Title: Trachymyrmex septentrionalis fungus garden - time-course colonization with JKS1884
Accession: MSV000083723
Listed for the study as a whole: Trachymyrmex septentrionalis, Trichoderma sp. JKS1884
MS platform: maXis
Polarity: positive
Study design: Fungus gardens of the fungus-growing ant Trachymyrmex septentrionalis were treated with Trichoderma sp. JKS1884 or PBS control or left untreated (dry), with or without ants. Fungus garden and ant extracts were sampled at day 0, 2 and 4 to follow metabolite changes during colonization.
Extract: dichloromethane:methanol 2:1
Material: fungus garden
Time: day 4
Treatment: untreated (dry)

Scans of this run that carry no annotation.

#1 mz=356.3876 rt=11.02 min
282.315, 6 | 300.325, 87 | 301.329, 20 | 354.408, 100

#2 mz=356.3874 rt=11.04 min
282.315, 6 | 300.325, 82 | 301.327, 16 | 354.408, 100

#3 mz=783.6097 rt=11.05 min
124.089, 9 | 132.107, 6 | 164.080, 6 | 177.125, 13 | 184.074, 56 | 207.100, 36 | 221.115, 6 | 277.223, 7 | 319.222, 18 | 337.227, 15 | 338.255, 6 | 425.339, 80 | 426.339, 21 | 435.347, 6 | 440.361, 100 | 441.363, 28 | 442.374, 9 | 455.349, 14 | 456.347, 9 | 469.366, 9 | 485.358, 5 | 529.389, 8 | 583.471, 40 | 584.465, 21 | 737.593, 9 | 738.619, 6 | 779.601, 6 | 781.616, 6

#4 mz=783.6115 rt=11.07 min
124.091, 6 | 164.084, 6 | 165.166, 6 | 177.122, 9 | 184.075, 67 | 207.099, 38 | 285.147, 10 | 319.227, 23 | 320.233, 7 | 357.214, 6 | 409.186, 11 | 422.348, 9 | 425.338, 74 | 426.334, 21 | 440.361, 100 | 441.361, 29 | 451.246, 6 | 454.350, 6 | 455.352, 9 | 472.356, 10 | 529.383, 7 | 583.434, 10 | 583.474, 34 | 584.459, 15 | 737.622, 9 | 738.620, 8 | 779.591, 9 | 780.574, 8

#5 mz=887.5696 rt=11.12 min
283.012, 6 | 473.235, 5 | 515.238, 13 | 516.235, 7 | 575.269, 22 | 576.219, 4 | 576.270, 10 | 594.275, 4 | 826.553, 8 | 885.392, 4 | 885.474, 4 | 885.553, 100 | 887.563, 50

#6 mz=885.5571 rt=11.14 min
177.165, 1 | 240.057, 2 | 261.114, 1 | 283.017, 3 | 295.202, 2 | 315.155, 1 | 321.322, 2 | 464.325, 1 | 473.248, 2 | 475.309, 1 | 515.242, 5 | 516.254, 3 | 575.142, 2 | 575.265, 9 | 576.264, 6 | 593.271, 2 | 628.321, 1 | 815.576, 1 | 820.579, 2 | 826.531, 6 | 827.522, 1 | 827.566, 1 | 869.540, 2 | 881.674, 2 | 885.558, 100

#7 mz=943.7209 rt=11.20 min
181.051, 17 | 240.062, 20 | 265.139, 16 | 337.241, 13 | 377.261, 19 | 391.281, 19 | 449.285, 20 | 461.358, 41 | 517.345, 16 | 519.363, 14 | 533.384, 14 | 589.381, 18 | 600.395, 15 | 672.483, 15 | 683.475, 29 | 684.492, 21 | 689.497, 15 | 701.500, 29 | 702.493, 19 | 729.529, 14 | 753.549, 17 | 771.581, 21 | 837.627, 15 | 855.631, 100 | 856.631, 72 | 857.655, 17 | 925.712, 20 | 943.715, 43

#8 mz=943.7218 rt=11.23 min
181.049, 14 | 240.065, 14 | 253.069, 17 | 265.141, 13 | 353.158, 12 | 377.265, 32 | 449.287, 20 | 461.359, 41 | 462.372, 11 | 505.275, 12 | 505.350, 19 | 541.386, 14 | 549.377, 11 | 600.396, 15 | 601.398, 11 | 629.473, 10 | 683.479, 23 | 684.485, 22 | 701.493, 35 | 702.506, 15 | 729.519, 12 | 771.570, 18 | 837.631, 14 | 855.634, 100 | 856.635, 62 | 857.637, 23 | 925.707, 14 | 943.719, 40

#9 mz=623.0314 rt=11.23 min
137.058, 8 | 168.000, 18 | 170.110, 7 | 204.971, 8 | 268.991, 9 | 269.939, 7 | 284.318, 7 | 290.922, 9 | 300.290, 11 | 300.325, 66 | 332.960, 7 | 353.951, 11 | 393.968, 26 | 413.972, 12 | 415.974, 24 | 455.988, 30 | 457.974, 8 | 475.987, 16 | 477.990, 34 | 478.978, 8 | 540.005, 100 | 540.961, 8 | 541.004, 28 | 558.015, 35 | 604.648, 9 | 620.719, 20 | 621.412, 14 | 623.031, 49

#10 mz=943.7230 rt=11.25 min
181.047, 25 | 240.061, 29 | 253.070, 16 | 335.221, 20 | 337.162, 20 | 353.155, 26 | 377.263, 46 | 391.281, 16 | 449.287, 25 | 461.359, 59 | 505.279, 18 | 505.349, 22 | 533.380, 15 | 549.378, 16 | 557.377, 16 | 589.451, 14 | 600.395, 19 | 671.483, 18 | 683.490, 35 | 684.493, 17 | 701.496, 31 | 702.513, 14 | 742.614, 19 | 837.625, 17 | 855.634, 100 | 856.636, 53 | 857.648, 21 | 943.736, 47

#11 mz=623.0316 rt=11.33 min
289.940, 8 | 290.931, 9 | 296.337, 8 | 300.287, 7 | 300.327, 52 | 301.292, 8 | 301.327, 15 | 302.327, 11 | 306.941, 8 | 309.952, 7 | 331.955, 12 | 349.969, 10 | 351.960, 19 | 393.968, 14 | 395.921, 9 | 413.979, 23 | 414.921, 7 | 415.970, 12 | 455.984, 16 | 456.990, 9 | 475.996, 16 | 477.988, 49 | 540.003, 100 | 541.002, 16 | 558.015, 37 | 560.012, 7 | 620.707, 27 | 623.034, 54

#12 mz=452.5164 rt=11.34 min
133.140, 2 | 143.055, 2 | 184.214, 2 | 200.235, 7 | 209.053, 2 | 254.284, 2 | 256.296, 3 | 282.286, 2 | 282.314, 9 | 283.314, 3 | 284.330, 11 | 292.240, 3 | 298.314, 4 | 300.320, 11 | 301.329, 3 | 325.220, 2 | 326.381, 3 | 328.358, 2 | 352.385, 2 | 356.387, 3 | 434.433, 2 | 450.488, 2 | 452.516, 100

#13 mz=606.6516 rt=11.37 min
151.151, 4 | 179.178, 4 | 183.098, 4 | 188.122, 4 | 262.249, 4 | 267.260, 8 | 282.320, 7 | 284.298, 4 | 293.123, 4 | 300.322, 6 | 309.332, 4 | 324.324, 5 | 328.358, 4 | 329.357, 4 | 342.371, 4 | 352.352, 4 | 356.388, 9 | 565.564, 4 | 604.635, 4 | 606.655, 100

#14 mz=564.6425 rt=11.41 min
281.293, 2 | 282.278, 16 | 283.280, 4 | 284.329, 1 | 299.306, 3 | 309.324, 2 | 310.309, 14 | 311.311, 2 | 312.362, 1 | 327.335, 2 | 340.394, 1 | 562.631, 1 | 564.642, 100

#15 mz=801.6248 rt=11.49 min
109.105, 8 | 153.089, 7 | 221.080, 7 | 234.061, 5 | 262.009, 7 | 278.050, 4 | 321.238, 5 | 328.238, 4 | 334.234, 5 | 381.264, 14 | 409.298, 11 | 411.297, 5 | 414.215, 10 | 415.329, 6 | 416.325, 11 | 434.216, 5 | 443.353, 19 | 444.308, 5 | 501.359, 4 | 502.366, 5 | 529.382, 15 | 531.401, 7 | 730.617, 5 | 734.661, 8 | 757.557, 6 | 774.596, 5 | 798.604, 5 | 801.631, 100

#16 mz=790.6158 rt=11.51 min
109.090, 4 | 184.073, 10 | 420.268, 21 | 421.259, 6 | 421.282, 6 | 722.629, 100 | 723.631, 51 | 724.631, 18

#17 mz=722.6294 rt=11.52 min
95.090, 3 | 152.090, 2 | 212.249, 2 | 340.277, 4 | 354.288, 2 | 443.314, 2 | 446.336, 2 | 447.322, 2 | 495.216, 2 | 685.438, 7 | 685.543, 2 | 703.606, 2 | 719.978, 2 | 722.624, 100

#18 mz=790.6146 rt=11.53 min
184.072, 10 | 420.263, 30 | 722.627, 100 | 723.629, 61 | 724.621, 10 | 725.655, 4

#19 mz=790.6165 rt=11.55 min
124.092, 4 | 184.077, 14 | 420.267, 21 | 421.267, 5 | 722.624, 100 | 723.627, 51 | 724.640, 7

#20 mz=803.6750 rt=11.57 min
120.951, 1 | 194.047, 1 | 195.004, 2 | 205.978, 1 | 219.206, 1 | 229.074, 1 | 250.019, 1 | 264.099, 1 | 280.054, 2 | 290.060, 1 | 362.149, 1 | 381.265, 2 | 415.315, 2 | 431.191, 1 | 443.356, 2 | 445.371, 1 | 501.361, 2 | 529.388, 2 | 536.323, 1 | 722.633, 2 | 728.602, 2 | 738.603, 2 | 739.575, 1 | 743.505, 1 | 800.802, 1 | 801.621, 5 | 801.699, 2 | 803.676, 100

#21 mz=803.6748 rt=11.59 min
134.070, 1 | 160.922, 1 | 167.058, 1 | 184.031, 1 | 184.073, 2 | 195.070, 1 | 204.018, 1 | 211.058, 1 | 228.012, 1 | 230.013, 1 | 240.047, 1 | 257.108, 1 | 272.045, 1 | 285.236, 1 | 287.176, 1 | 307.283, 1 | 321.189, 1 | 336.225, 1 | 370.382, 1 | 414.196, 1 | 549.445, 2 | 671.620, 1 | 673.478, 2 | 722.616, 2 | 733.371, 1 | 800.601, 1 | 801.606, 2 | 803.673, 100

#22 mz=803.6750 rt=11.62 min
109.077, 3 | 115.078, 1 | 117.959, 1 | 159.044, 1 | 165.131, 1 | 184.072, 2 | 187.977, 2 | 205.998, 1 | 209.080, 1 | 209.114, 1 | 263.133, 2 | 281.135, 1 | 284.052, 2 | 294.247, 1 | 324.355, 2 | 331.214, 1 | 403.245, 2 | 517.334, 1 | 547.429, 1 | 549.468, 1 | 562.390, 1 | 591.415, 1 | 691.556, 2 | 713.508, 3 | 735.677, 2 | 749.436, 2 | 803.677, 100

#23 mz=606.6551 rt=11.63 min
109.104, 3 | 185.009, 3 | 249.106, 3 | 256.257, 3 | 267.263, 13 | 275.151, 3 | 282.315, 8 | 284.330, 3 | 296.334, 8 | 300.325, 4 | 310.314, 5 | 323.333, 9 | 326.333, 3 | 328.361, 3 | 351.391, 3 | 354.368, 4 | 408.226, 3 | 450.499, 3 | 503.268, 4 | 520.593, 4 | 603.496, 3 | 604.527, 3 | 604.620, 3 | 604.664, 6 | 606.656, 100

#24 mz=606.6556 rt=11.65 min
165.091, 2 | 211.198, 3 | 224.104, 3 | 267.268, 5 | 282.311, 3 | 284.291, 3 | 284.330, 5 | 296.329, 8 | 321.223, 3 | 323.339, 6 | 326.359, 2 | 337.009, 3 | 352.361, 4 | 352.390, 8 | 353.398, 4 | 356.382, 3 | 418.356, 3 | 433.319, 3 | 492.530, 3 | 526.525, 3 | 603.496, 4 | 604.457, 3 | 604.663, 4 | 606.653, 100

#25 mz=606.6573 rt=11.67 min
110.098, 4 | 164.077, 4 | 177.166, 5 | 195.048, 4 | 207.099, 4 | 223.130, 4 | 267.265, 10 | 282.314, 7 | 284.286, 4 | 284.325, 8 | 291.220, 5 | 296.328, 9 | 300.327, 10 | 310.308, 4 | 312.358, 5 | 320.240, 4 | 323.333, 4 | 324.335, 9 | 338.381, 5 | 340.404, 10 | 352.391, 14 | 370.384, 5 | 520.581, 4 | 604.626, 5 | 604.678, 6 | 606.649, 100

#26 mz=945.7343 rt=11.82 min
181.049, 29 | 240.060, 35 | 253.067, 26 | 265.136, 15 | 281.134, 16 | 353.157, 23 | 365.226, 17 | 367.169, 13 | 377.268, 38 | 391.280, 14 | 395.197, 13 | 449.292, 15 | 461.357, 44 | 462.361, 15 | 463.305, 13 | 477.349, 32 | 549.372, 46 | 563.413, 14 | 577.409, 13 | 591.421, 18 | 601.415, 13 | 631.486, 20 | 673.510, 18 | 742.607, 15 | 756.580, 14 | 757.604, 15 | 927.742, 13 | 945.734, 100

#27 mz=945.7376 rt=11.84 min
181.046, 44 | 195.063, 14 | 240.062, 37 | 253.066, 36 | 265.142, 20 | 281.135, 24 | 337.233, 14 | 353.158, 48 | 354.155, 14 | 365.226, 19 | 377.265, 45 | 409.221, 24 | 437.254, 14 | 449.280, 21 | 461.356, 51 | 462.362, 19 | 465.278, 19 | 477.356, 16 | 479.282, 15 | 505.345, 15 | 507.289, 16 | 519.360, 14 | 533.391, 19 | 549.376, 57 | 661.465, 15 | 742.606, 35 | 757.598, 15 | 945.738, 100

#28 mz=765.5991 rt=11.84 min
102.131, 7 | 133.107, 9 | 135.077, 7 | 135.115, 11 | 151.152, 8 | 157.108, 11 | 175.108, 10 | 176.111, 7 | 177.126, 17 | 191.065, 20 | 207.098, 24 | 279.230, 9 | 305.179, 7 | 337.232, 6 | 393.348, 11 | 423.372, 6 | 451.357, 100 | 452.358, 22 | 467.349, 15 | 467.372, 11 | 507.368, 7 | 523.373, 14 | 617.441, 11 | 635.466, 31 | 636.463, 11 | 747.586, 8 | 748.606, 7 | 765.600, 13

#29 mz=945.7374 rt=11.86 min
181.047, 44 | 195.063, 20 | 240.062, 42 | 253.066, 51 | 281.135, 37 | 337.159, 27 | 353.154, 56 | 365.225, 30 | 367.171, 31 | 377.267, 51 | 378.269, 19 | 449.285, 31 | 461.356, 85 | 477.357, 51 | 478.357, 21 | 519.361, 27 | 533.379, 23 | 549.375, 65 | 561.369, 29 | 563.385, 22 | 657.494, 20 | 673.513, 29 | 742.610, 55 | 743.611, 21 | 757.602, 22 | 773.588, 21 | 815.602, 22 | 945.738, 100

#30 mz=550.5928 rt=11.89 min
169.016, 2 | 240.273, 2 | 241.269, 2 | 267.265, 9 | 268.272, 2 | 268.298, 2 | 272.297, 11 | 277.158, 2 | 282.317, 5 | 284.336, 2 | 296.329, 29 | 297.330, 5 | 298.346, 2 | 300.326, 2 | 314.263, 2 | 314.303, 7 | 340.402, 3 | 352.355, 2 | 356.387, 16 | 357.396, 2 | 375.217, 2 | 422.447, 2 | 529.311, 2 | 534.588, 6 | 547.462, 2 | 548.574, 3 | 548.610, 3 | 550.590, 100

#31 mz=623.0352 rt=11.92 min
108.019, 11 | 140.078, 10 | 282.276, 17 | 282.320, 18 | 300.284, 25 | 300.325, 86 | 301.335, 17 | 311.944, 10 | 329.965, 13 | 331.956, 15 | 352.940, 10 | 368.389, 13 | 393.961, 19 | 393.984, 25 | 395.961, 12 | 413.985, 31 | 414.968, 10 | 455.991, 33 | 457.979, 10 | 475.988, 12 | 477.990, 21 | 540.004, 100 | 541.012, 10 | 558.014, 23 | 604.637, 24 | 620.703, 45 | 621.441, 20 | 623.026, 77

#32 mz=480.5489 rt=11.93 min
149.096, 1 | 164.084, 2 | 184.193, 2 | 189.016, 1 | 207.133, 1 | 228.265, 2 | 256.289, 2 | 282.330, 1 | 284.321, 2 | 285.337, 2 | 293.130, 2 | 294.310, 2 | 310.349, 3 | 311.343, 1 | 319.149, 1 | 328.354, 10 | 329.361, 2 | 335.191, 1 | 356.384, 4 | 378.399, 1 | 478.523, 3 | 480.548, 100

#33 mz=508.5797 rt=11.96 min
109.088, 1 | 256.299, 2 | 257.281, 1 | 272.293, 2 | 273.308, 1 | 284.328, 3 | 300.319, 1 | 322.351, 1 | 338.378, 2 | 340.389, 1 | 356.386, 11 | 357.394, 2 | 506.571, 1 | 508.579, 100

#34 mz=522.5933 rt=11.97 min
99.122, 6 | 195.140, 5 | 210.080, 4 | 258.300, 3 | 267.259, 6 | 268.299, 22 | 270.321, 9 | 296.329, 19 | 305.182, 4 | 328.347, 6 | 336.372, 4 | 339.361, 4 | 345.001, 5 | 352.396, 5 | 506.562, 6 | 520.581, 4 | 522.594, 100

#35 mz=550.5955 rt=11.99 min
100.073, 2 | 134.993, 2 | 137.127, 2 | 267.263, 4 | 268.278, 3 | 270.324, 3 | 272.296, 4 | 284.339, 3 | 285.073, 2 | 296.292, 3 | 296.332, 27 | 297.332, 4 | 298.355, 3 | 299.319, 4 | 300.326, 7 | 314.310, 5 | 315.291, 3 | 324.339, 2 | 327.380, 3 | 352.392, 2 | 356.347, 2 | 356.392, 17 | 357.389, 6 | 534.582, 6 | 535.601, 4 | 548.554, 3 | 548.613, 4 | 550.593, 100

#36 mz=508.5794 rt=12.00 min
254.283, 1 | 256.267, 1 | 256.301, 2 | 272.297, 2 | 282.309, 1 | 284.331, 3 | 300.323, 1 | 338.373, 1 | 340.392, 2 | 356.386, 11 | 357.388, 2 | 506.562, 1 | 508.580, 100

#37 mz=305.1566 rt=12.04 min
132.995, 6 | 221.107, 6 | 222.189, 7 | 233.219, 6 | 302.287, 5 | 305.156, 100

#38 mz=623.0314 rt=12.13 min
287.950, 8 | 289.947, 9 | 291.938, 7 | 300.325, 12 | 329.951, 6 | 331.957, 12 | 333.945, 6 | 349.956, 6 | 351.955, 17 | 352.947, 6 | 365.227, 9 | 371.965, 7 | 393.972, 22 | 411.977, 9 | 413.978, 12 | 415.971, 23 | 455.987, 32 | 457.988, 8 | 475.995, 33 | 477.987, 40 | 478.981, 7 | 540.006, 100 | 541.009, 21 | 558.015, 36 | 559.025, 6 | 620.707, 15 | 621.423, 9 | 623.031, 86

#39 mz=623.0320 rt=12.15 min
125.993, 6 | 204.973, 4 | 245.937, 5 | 269.938, 5 | 287.946, 6 | 289.942, 5 | 290.927, 8 | 291.939, 5 | 300.332, 5 | 331.954, 10 | 333.948, 6 | 351.958, 17 | 365.235, 5 | 393.969, 23 | 395.963, 5 | 413.978, 20 | 415.971, 18 | 416.969, 4 | 455.983, 22 | 475.993, 26 | 477.989, 36 | 478.986, 7 | 540.005, 100 | 541.012, 17 | 558.017, 37 | 559.020, 5 | 620.707, 5 | 623.035, 95

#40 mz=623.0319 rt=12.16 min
125.993, 4 | 248.976, 5 | 287.948, 9 | 289.939, 6 | 290.924, 4 | 291.938, 6 | 309.949, 4 | 331.956, 15 | 333.956, 4 | 351.962, 6 | 352.940, 4 | 353.961, 5 | 373.963, 6 | 393.968, 22 | 413.979, 21 | 415.973, 11 | 455.987, 21 | 457.978, 7 | 475.992, 27 | 477.988, 40 | 478.994, 5 | 540.006, 100 | 541.010, 14 | 558.019, 26 | 623.034, 93

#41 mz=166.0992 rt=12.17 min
96.085, 6 | 107.065, 16 | 109.039, 6 | 110.078, 11 | 121.051, 5 | 124.088, 100 | 124.124, 6 | 125.087, 16 | 125.111, 8 | 136.101, 7 | 138.120, 5 | 148.066, 6 | 148.088, 18 | 166.102, 6

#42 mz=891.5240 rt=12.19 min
184.073, 6 | 265.006, 7 | 283.017, 100 | 284.020, 8 | 285.021, 7 | 286.987, 5 | 291.233, 5 | 475.238, 5 | 501.351, 11 | 502.359, 4 | 613.466, 5 | 761.390, 11 | 762.391, 6 | 857.517, 4 | 891.522, 9

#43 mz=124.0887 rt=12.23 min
95.062, 2 | 96.074, 2 | 106.063, 3 | 107.063, 10 | 108.070, 4 | 112.054, 2 | 121.068, 2 | 121.089, 2 | 122.099, 14 | 124.089, 100

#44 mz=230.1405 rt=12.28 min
107.063, 22 | 108.063, 2 | 124.089, 43 | 125.090, 3 | 131.062, 2 | 147.073, 2 | 148.088, 41 | 149.085, 21 | 150.083, 4 | 170.072, 2 | 172.088, 6 | 173.083, 4 | 189.086, 2 | 189.113, 18 | 190.110, 4 | 228.280, 2 | 230.139, 100

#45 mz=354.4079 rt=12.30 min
124.091, 3 | 132.074, 1 | 148.087, 6 | 172.088, 3 | 184.073, 1 | 184.892, 1 | 189.109, 2 | 208.210, 2 | 211.129, 2 | 213.111, 2 | 230.103, 2 | 230.140, 16 | 231.139, 3 | 232.148, 1 | 254.139, 5 | 255.141, 1 | 258.148, 2 | 279.124, 1 | 295.166, 2 | 296.178, 2 | 297.134, 2 | 311.287, 2 | 311.324, 1 | 338.340, 1 | 354.408, 100

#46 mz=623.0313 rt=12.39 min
125.994, 4 | 269.936, 6 | 287.946, 5 | 289.940, 8 | 290.928, 4 | 291.937, 5 | 331.954, 13 | 333.947, 4 | 351.960, 9 | 353.954, 6 | 373.964, 5 | 393.970, 25 | 413.976, 15 | 415.972, 15 | 455.987, 24 | 457.980, 5 | 475.993, 23 | 477.989, 42 | 478.983, 5 | 540.005, 100 | 541.008, 13 | 558.016, 32 | 623.032, 93

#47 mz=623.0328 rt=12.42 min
269.936, 4 | 287.947, 4 | 289.943, 5 | 290.927, 4 | 331.953, 12 | 333.948, 4 | 351.959, 8 | 353.958, 6 | 373.964, 4 | 393.968, 20 | 395.963, 4 | 413.976, 15 | 415.972, 13 | 455.986, 20 | 457.985, 4 | 475.992, 20 | 477.988, 37 | 478.987, 4 | 540.005, 89 | 541.009, 10 | 558.017, 33 | 623.031, 100

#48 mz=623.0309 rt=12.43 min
287.947, 5 | 289.943, 7 | 291.938, 5 | 331.952, 12 | 333.947, 4 | 351.960, 7 | 352.946, 5 | 353.954, 5 | 393.971, 26 | 395.965, 4 | 413.975, 14 | 415.971, 14 | 455.987, 20 | 457.982, 7 | 475.993, 22 | 477.989, 36 | 478.990, 5 | 540.006, 100 | 541.007, 12 | 558.016, 34 | 559.016, 5 | 623.032, 91

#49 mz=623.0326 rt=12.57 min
125.993, 4 | 289.943, 7 | 291.937, 5 | 329.960, 5 | 331.953, 11 | 351.958, 10 | 353.956, 5 | 373.963, 4 | 393.970, 23 | 395.967, 4 | 413.976, 15 | 415.971, 14 | 455.987, 19 | 457.981, 7 | 475.992, 24 | 477.988, 40 | 478.987, 4 | 540.005, 100 | 541.008, 13 | 558.015, 35 | 559.019, 4 | 623.032, 84

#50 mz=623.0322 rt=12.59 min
269.937, 5 | 289.943, 7 | 290.928, 5 | 329.958, 4 | 331.953, 12 | 333.949, 5 | 351.959, 9 | 353.954, 5 | 373.965, 4 | 393.970, 24 | 395.966, 5 | 413.976, 16 | 415.971, 16 | 455.988, 18 | 457.983, 6 | 475.994, 22 | 477.989, 41 | 478.988, 4 | 540.005, 98 | 541.008, 12 | 558.016, 34 | 559.018, 4 | 623.032, 100

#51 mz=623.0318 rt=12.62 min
269.937, 4 | 289.943, 7 | 290.926, 4 | 291.938, 4 | 331.952, 12 | 333.949, 4 | 351.960, 9 | 353.954, 4 | 393.970, 20 | 395.965, 4 | 413.977, 15 | 415.972, 14 | 455.988, 21 | 457.981, 7 | 475.992, 22 | 477.988, 38 | 478.986, 5 | 540.006, 100 | 541.008, 12 | 558.015, 34 | 623.032, 99
